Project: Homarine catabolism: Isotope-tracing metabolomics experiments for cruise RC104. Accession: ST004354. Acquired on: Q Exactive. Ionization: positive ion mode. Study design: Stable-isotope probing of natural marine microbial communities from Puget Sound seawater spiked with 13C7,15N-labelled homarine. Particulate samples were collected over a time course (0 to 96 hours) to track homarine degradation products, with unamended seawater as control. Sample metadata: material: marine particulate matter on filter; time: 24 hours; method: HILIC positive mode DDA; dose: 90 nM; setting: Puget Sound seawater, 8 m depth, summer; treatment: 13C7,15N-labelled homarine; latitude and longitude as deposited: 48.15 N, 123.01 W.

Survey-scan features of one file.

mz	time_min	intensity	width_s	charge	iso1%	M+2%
161.0961	9.69	2.0e4	43	-	-	-
262.1396	9.69	1.6e4	33	-	-	-
165.0677	9.69	1.5e4	66	-	-	-
252.1440	9.69	1.3e4	62	-	-	-
381.0630	9.69	1.3e4	8	-	-	-
377.0675	9.69	9.1e3	8	-	-	-
129.0659	9.69	7.1e3	13	-	-	-
109.1015	9.69	6.4e3	25	-	-	-
379.0653	9.72	1.8e4	10	-	-	-
335.1155	9.72	1.1e4	7	-	-	-
244.2634	9.72	6.1e3	32	-	-	-
234.1336	9.72	5.9e3	18	-	-	-
333.1179	9.72	5.8e3	6	-	-	-
117.1137	9.74	1.7e4	22	-	-	-
157.1699	9.74	8.4e3	65	-	-	-
428.2753	9.74	6.5e3	59	-	-	-
197.1285	9.74	6.3e3	29	-	-	-
145.0721	9.76	3.7e4	6	-	-	-
125.0380	9.76	2.2e4	62	-	-	-
228.0995	9.76	8.4e3	15	-	-	-
179.1108	9.76	8.3e3	16	-	-	-
153.0901	9.79	2.6e4	15	-	-	-
145.0988	9.79	8.0e3	18	-	-	-
96.9222	9.79	7.6e3	14	-	-	-
233.1495	9.79	5.9e3	14	-	-	-
80.9485	9.81	4.0e4	24	-	-	-
303.1549	9.81	3.4e4	19	1	16	-
174.1489	9.81	2.9e4	15	-	-	-
127.0997	9.81	2.2e4	10	-	-	-
149.1285	9.81	2.0e4	16	-	-	-
152.0739	9.81	1.9e4	14	-	-	-
104.0241	9.81	1.0e4	12	-	-	-
179.0637	9.81	5.8e3	16	-	-	-
215.1060	9.83	3.9e4	14	-	-	-
190.1438	9.83	2.7e4	35	-	-	-
270.1481	9.83	2.2e4	28	-	-	-
91.1235	9.83	1.7e4	18	-	-	-
127.0503	9.83	1.5e4	47	-	-	-
258.8921	9.83	9.4e3	9	-	-	-
255.9345	9.83	8.5e3	11	-	-	-
